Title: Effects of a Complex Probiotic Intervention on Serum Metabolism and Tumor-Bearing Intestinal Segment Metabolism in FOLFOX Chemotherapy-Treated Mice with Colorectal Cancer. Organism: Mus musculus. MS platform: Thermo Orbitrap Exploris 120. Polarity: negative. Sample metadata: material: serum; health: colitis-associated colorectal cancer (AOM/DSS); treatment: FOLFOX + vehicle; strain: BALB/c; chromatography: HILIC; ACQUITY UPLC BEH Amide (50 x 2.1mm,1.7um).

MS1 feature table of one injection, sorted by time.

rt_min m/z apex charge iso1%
2.33 509.273 6.6e4 - -
2.33 194.045 6.1e4 - -
2.33 298.962 6.1e4 - -
2.33 229.064 5.3e4 - -
2.33 226.986 4.4e4 - -
2.33 422.932 4.3e4 - -
2.33 110.044 4.1e4 - -
2.33 83.025 4.0e4 - -
2.33 114.936 3.5e4 - -
2.33 158.938 3.3e4 - -
2.33 179.031 3.2e4 - -
2.33 186.087 3.1e4 - -
2.33 539.857 3.0e4 - -
2.33 200.985 2.9e4 - -
2.35 494.095 4.3e5 - -
2.35 510.090 4.3e5 - -
2.35 252.978 4.2e5 - -
2.35 277.072 3.7e5 1 11
2.35 268.951 3.1e5 - -
2.35 315.973 2.9e5 - -
2.35 484.981 2.2e5 - -
2.35 500.955 2.1e5 - -
2.35 337.955 1.6e5 - -
2.35 248.092 1.4e5 1 15
2.35 522.937 1.3e5 - -
2.35 151.039 1.2e5 - -
2.35 410.199 1.0e5 - -
2.35 331.947 1.0e5 - -
2.35 326.910 8.5e4 - -
2.35 544.919 7.6e4 - -
2.35 506.963 7.4e4 - -
2.35 94.980 7.2e4 - -
2.35 438.906 6.7e4 - -
2.35 127.948 5.2e4 - -
2.35 454.880 4.8e4 - -
2.35 469.099 4.8e4 - -
2.35 310.936 4.7e4 - -
2.35 175.035 4.7e4 - -
2.35 379.211 3.7e4 - -
2.35 137.010 3.1e4 - -
2.35 411.887 2.9e4 - -
2.36 269.175 2.9e5 1 17
2.36 686.328 2.0e5 1 38
2.36 227.102 1.1e5 - -
2.36 412.215 1.0e5 - -
2.36 276.076 8.5e4 - -
2.36 617.272 3.6e4 - -
2.37 521.237 1.2e5 - -
2.37 662.329 1.1e5 - -
2.37 223.169 5.6e4 - -
2.37 274.103 4.9e4 - -
2.37 258.178 3.8e4 - -
2.37 318.075 3.2e4 - -
2.38 642.360 9.5e4 - -
2.38 530.277 5.5e4 - -
2.40 256.058 5.9e5 1 11
2.40 215.032 5.6e5 1 8
2.40 199.804 7.3e4 - -
2.40 136.862 6.9e4 - -
2.40 315.067 6.6e4 - -
2.40 220.082 5.3e4 - -
2.40 480.118 4.0e4 - -
2.40 230.102 3.5e4 - -
2.40 349.057 3.5e4 - -
2.40 295.154 3.2e4 - -
2.40 168.835 3.2e4 - -
2.41 283.077 1.5e6 1 9
2.41 103.035 6.5e5 - -
2.41 188.082 4.3e5 1 12
2.41 242.051 3.9e5 1 6
2.41 134.864 1.5e5 - -
2.41 186.076 1.1e5 - -
2.41 638.329 8.3e4 - -
2.42 386.199 2.7e5 1 22
2.42 614.329 7.9e4 - -
2.42 175.097 7.4e4 - -
2.42 531.277 6.7e4 - -
2.42 251.078 5.2e4 - -
2.42 144.102 4.1e4 - -
2.42 227.139 3.3e4 - -
2.43 285.093 2.5e5 - -
2.43 690.289 1.4e5 - -
2.43 308.076 1.1e5 - -
2.43 525.033 1.0e5 - -
2.43 258.074 8.6e4 - -
2.43 222.097 6.9e4 - -
2.43 391.059 5.3e4 - -
2.43 273.090 4.9e4 - -
2.43 367.104 4.6e4 - -
2.43 192.855 3.1e4 - -
2.45 384.183 5.8e5 1 22
2.45 130.050 5.5e5 1 7
2.45 643.287 2.2e5 - -
2.45 261.087 1.5e5 - -
2.45 236.078 8.0e4 - -
2.45 147.066 5.6e4 - -
2.45 238.020 4.7e4 - -
2.45 412.182 4.4e4 - -
2.45 327.071 3.5e4 - -
2.46 537.232 8.2e5 1 28
2.46 599.318 4.0e5 - -
2.46 253.092 2.8e5 - -
2.46 316.060 1.6e5 1 12
2.46 336.071 1.6e5 - -
2.46 193.071 1.5e5 - -
2.46 281.239 8.7e4 - -
2.46 202.108 7.4e4 - -
2.47 166.036 8.9e4 - -
2.47 251.095 3.1e4 - -
2.48 261.006 7.9e5 1 11
2.48 595.287 6.8e5 - -
2.48 429.081 1.7e5 - -
2.48 515.240 4.2e4 - -
2.48 383.939 3.8e4 - -
2.48 345.983 3.2e4 - -
2.50 146.965 2.1e6 - -
2.51 568.266 7.0e4 - -
2.51 647.318 6.7e4 - -
2.51 382.168 5.5e4 - -
2.51 359.150 4.0e4 - -
2.51 237.097 3.4e4 - -
2.52 643.286 1.0e6 1 35
2.52 212.022 1.8e5 - -
2.52 544.266 1.2e5 - -
2.52 360.184 1.1e5 - -
2.52 374.076 9.7e4 - -
2.52 135.031 3.9e4 - -
2.52 356.170 3.7e4 - -
2.52 299.185 3.3e4 - -
2.52 401.180 2.9e4 - -
2.52 202.986 2.9e4 - -
2.53 103.035 1.4e6 - -
2.53 358.168 1.0e6 1 19
2.53 109.040 6.2e5 - -
2.53 314.063 5.6e5 - -
2.53 701.289 3.6e5 - -
2.53 395.098 3.4e5 1 17
2.53 704.264 3.0e5 - -
2.53 106.041 2.9e5 - -
2.53 132.867 2.1e5 - -
2.53 717.262 1.9e5 - -
2.53 165.005 1.9e5 - -
2.53 267.992 1.8e5 - -
2.53 204.029 1.8e5 - -
2.53 139.025 1.7e5 - -
2.53 308.076 1.7e5 - -
2.53 720.237 1.5e5 - -
2.53 140.009 1.5e5 - -
2.53 327.216 1.4e5 - -
2.53 253.143 1.4e5 - -
2.53 125.899 1.2e5 - -
2.53 160.040 1.0e5 - -
2.53 96.020 9.7e4 - -
2.53 184.012 8.9e4 - -
2.53 194.905 8.6e4 - -
2.53 394.102 8.1e4 - -
2.53 462.110 6.5e4 - -
2.53 127.897 6.3e4 - -
2.53 437.073 5.4e4 - -
2.53 365.195 5.1e4 - -
2.53 389.020 5.0e4 - -
2.53 327.092 5.0e4 - -
2.53 97.004 4.4e4 - -
2.53 200.041 4.3e4 - -
2.53 404.993 4.2e4 - -
2.53 300.950 3.9e4 - -
2.53 157.036 3.4e4 - -
2.53 437.289 3.4e4 - -
2.53 283.966 3.4e4 - -
2.53 126.904 3.2e4 - -
2.53 362.048 3.1e4 - -
2.53 220.031 3.1e4 - -
2.53 272.070 3.1e4 - -
2.53 245.042 2.9e4 - -
2.55 173.025 3.0e5 - -
2.55 215.081 1.8e5 - -
2.55 172.029 6.6e4 - -
2.55 158.020 2.9e4 - -
2.56 282.083 1.3e5 - -
2.56 159.010 4.1e4 - -
2.56 511.251 3.8e4 - -
2.57 298.139 2.1e5 - -
2.57 243.159 1.0e5 1 19
2.57 225.148 6.6e4 - -
2.57 255.246 5.8e4 - -
2.57 381.227 4.6e4 - -
2.57 206.045 3.6e4 - -
2.58 325.087 1.9e6 1 11
2.58 571.287 5.9e5 - -
2.58 322.059 2.5e5 - -
2.58 254.014 2.4e5 - -
2.58 240.098 1.8e5 - -
2.58 303.093 1.1e5 - -
2.58 262.047 1.0e5 - -
2.58 99.028 9.9e4 - -
2.58 309.056 7.4e4 - -
2.58 330.030 5.6e4 - -
2.58 87.045 5.4e4 - -
2.58 339.067 5.2e4 - -
2.58 204.063 5.1e4 - -
